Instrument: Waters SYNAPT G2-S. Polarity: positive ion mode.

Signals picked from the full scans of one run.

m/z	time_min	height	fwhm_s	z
949.224	7.70	4.7e2	1	-
384.585	7.72	3.0e2	3	-
180.198	7.72	3.0e2	5	-
267.199	7.72	2.9e2	3	-
83.019	7.72	3.5e2	1	-
140.025	7.73	4.2e2	7	-
208.193	7.73	3.0e2	4	-
636.390	7.73	2.7e2	2	-
273.190	7.73	3.0e2	1	-
508.018	7.73	2.4e2	1	-
948.236	7.75	4.2e2	2	-
150.136	7.76	3.4e2	16	-
171.172	7.77	2.9e2	2	-
508.020	7.77	2.5e2	2	-
183.137	7.77	2.2e2	2	-
273.190	7.77	2.5e2	2	-
768.124	7.80	4.8e2	3	-
136.085	7.81	3.3e2	2	-
384.582	7.81	2.4e2	3	-
111.114	7.82	3.1e2	5	-
892.211	7.84	2.3e2	3	-
100.133	7.85	2.8e2	4	-
83.018	7.88	2.6e2	13	-
269.246	7.91	4.3e2	6	-
170.152	7.91	3.2e2	5	-
768.125	7.93	4.5e2	1	-
308.253	7.93	3.9e2	6	-
428.055	7.97	5.3e2	2	-
171.173	7.97	3.1e2	10	-
394.330	7.97	3.1e2	2	-
252.221	8.01	4.3e2	6	-
100.134	8.01	2.4e2	4	-
187.168	8.01	2.3e2	8	-
170.153	8.03	2.5e2	1	-
111.114	8.03	2.8e2	5	-
140.025	8.03	5.3e2	3	-
287.254	8.04	3.7e2	1	-
256.988	8.04	3.6e2	8	-
83.019	8.05	4.3e2	1	-
483.273	8.05	2.7e2	3	-
183.137	8.06	2.6e2	4	-
249.216	8.06	2.2e2	3	-
394.325	8.07	2.3e2	2	-
128.976	8.10	3.3e2	16	-
252.221	8.10	3.2e2	6	-
187.167	8.10	2.5e2	4	-
150.135	8.11	2.9e2	2	-
768.122	8.14	4.2e2	9	-
894.222	8.14	4.1e2	5	-
447.631	8.16	4.7e2	2	-
384.584	8.16	3.7e2	5	-
447.635	8.19	4.1e2	4	-
256.987	8.19	4.0e2	4	-
626.330	8.21	2.5e2	1	-
428.054	8.21	5.3e2	10	-
516.665	8.22	3.9e2	3	-
128.976	8.23	3.3e2	2	-
194.142	8.23	3.7e2	2	-
194.142	8.29	3.5e2	5	-
252.218	8.30	3.5e2	2	-
269.246	8.31	4.2e2	6	-
1001.377	8.33	3.7e2	2	-
236.194	8.34	3.8e2	3	-
768.124	8.34	3.6e2	3	-
252.218	8.39	3.4e2	4	-
194.140	8.40	3.2e2	1	-
309.237	8.43	4.3e2	7	-
140.025	8.44	5.5e2	31	-
183.218	8.47	4.4e2	2	-
885.718	8.49	4.8e2	2	-
194.142	8.50	3.8e2	4	-
544.694	8.55	4.6e2	2	-
210.209	8.55	4.4e2	2	-
508.018	8.55	3.9e2	2	-
768.121	8.56	4.7e2	2	-
210.208	8.63	3.5e2	4	-
128.976	8.65	2.8e2	5	-
124.047	8.68	2.8e2	2	-
236.191	8.71	4.5e2	6	-
768.125	8.73	4.7e2	2	-
140.025	8.77	5.0e2	5	-
963.968	8.82	4.9e2	2	-
384.585	8.89	4.2e2	3	-
399.236	8.90	3.9e2	3	-
399.238	8.98	3.2e2	3	-
384.584	9.16	4.6e2	8	-
136.085	9.17	3.2e2	1	-
140.026	9.20	4.7e2	6	-
384.583	9.21	4.3e2	8	-
528.651	9.23	5.3e2	3	-
399.237	9.23	4.6e2	3	-
1040.283	9.27	5.5e2	2	-
399.236	9.33	4.3e2	3	-
383.243	9.35	4.4e2	5	-
399.236	9.37	4.7e2	5	-
501.680	9.40	4.7e2	2	-
409.274	9.48	4.9e2	5	-
124.047	9.48	3.5e2	4	-
383.243	9.49	5.0e2	5	-
1019.305	9.51	5.5e2	3	-
508.017	9.54	3.5e2	4	-
951.273	9.54	3.4e2	2	-
951.284	9.56	3.9e2	2	-
399.235	9.60	3.5e2	3	-
510.180	9.61	3.9e2	4	-
111.113	9.66	3.1e2	2	-
194.141	9.67	3.5e2	6	-
368.279	9.68	2.8e2	1	-
128.976	9.68	2.6e2	3	-
509.677	9.69	5.3e2	3	-
357.299	9.69	4.3e2	5	-
384.583	9.70	4.1e2	6	-
128.977	9.72	2.9e2	2	-
343.250	9.73	2.4e2	3	-
111.114	9.73	2.4e2	2	-
140.025	9.74	4.0e2	9	-
187.169	9.74	3.8e2	1	-
194.141	9.75	2.7e2	1	-
384.583	9.76	4.4e2	7	-
383.241	9.76	4.1e2	5	-
664.256	9.79	2.4e2	10	-
111.114	9.82	2.5e2	6	-
124.047	9.83	3.7e2	18	-
327.256	9.85	3.0e2	2	-
666.271	9.86	2.9e2	16	-
489.678	9.90	3.1e2	2	-
475.664	9.90	5.4e2	9	-
171.172	9.90	3.3e2	5	-
327.256	9.91	3.0e2	1	-
128.977	9.91	3.2e2	7	-
643.584	9.91	2.4e2	6	-
111.114	9.92	3.5e2	6	-
367.278	9.94	5.2e2	1	-
323.288	9.94	3.8e2	5	-
384.587	9.94	3.6e2	4	-
136.085	9.95	2.8e2	9	-
140.025	9.95	5.3e2	3	-
383.243	9.99	3.4e2	6	-
346.299	9.99	3.3e2	9	-
194.141	10.00	3.8e2	17	-
385.258	10.00	3.4e2	6	-
950.281	10.01	4.0e2	4	-
242.262	10.03	2.7e2	3	-
345.323	10.03	2.7e2	3	-
517.708	10.03	2.5e2	4	-
609.305	10.03	3.7e2	1	-
307.295	10.06	2.4e2	4	-
279.254	10.07	2.3e2	3	-
367.303	10.07	3.7e2	8	-
329.273	10.07	2.8e2	1	-
128.976	10.08	2.9e2	5	-
708.570	10.08	2.6e2	3	-
187.167	10.09	3.4e2	1	-
242.308	10.12	2.6e2	4	-
475.667	10.14	3.5e2	2	-
170.153	10.15	3.2e2	5	-
707.566	10.16	3.6e2	5	-
341.114	10.16	2.4e2	3	-
187.169	10.16	2.2e2	5	-
383.275	10.17	4.1e2	4	-
171.174	10.17	3.1e2	4	-
150.136	10.17	2.4e2	5	-
211.230	10.17	2.4e2	3	-
211.229	10.19	2.6e2	7	-
429.059	10.19	2.8e2	1	-
369.276	10.19	2.8e2	7	-
329.276	10.20	2.5e2	3	-
136.084	10.20	2.6e2	6	-
1022.267	10.21	3.0e2	4	-
1034.369	10.21	2.6e2	4	-
170.154	10.21	2.8e2	5	-
271.296	10.21	5.0e2	3	-
769.127	10.21	4.1e2	3	-
226.241	10.21	3.9e2	10	-
261.150	10.21	3.3e2	5	-
327.258	10.22	3.7e2	3	-
410.046	10.22	2.6e2	4	-
385.086	10.22	5.5e2	5	-
1001.294	10.22	5.3e2	5	-
385.256	10.22	2.3e2	12	-
259.278	10.23	2.6e2	4	-
769.116	10.24	4.7e2	3	-
471.342	10.24	3.0e2	3	-
1018.313	10.25	3.3e2	3	-
367.303	10.25	2.9e2	7	-
345.323	10.25	2.4e2	1	-
279.254	10.25	3.5e2	2	-
383.243	10.26	3.3e2	4	-
769.133	10.26	2.4e2	3	-
707.186	10.26	3.4e2	11	2
591.297	10.26	2.3e2	2	-
707.572	10.27	5.2e2	2	1
124.109	10.27	2.9e2	3	-
124.047	10.28	3.1e2	4	-
385.088	10.29	3.7e2	2	-
343.250	10.29	2.2e2	3	-
279.256	10.29	3.5e2	1	-
517.710	10.29	3.4e2	20	-
1000.298	10.29	2.7e2	13	-
490.184	10.31	4.5e2	14	-
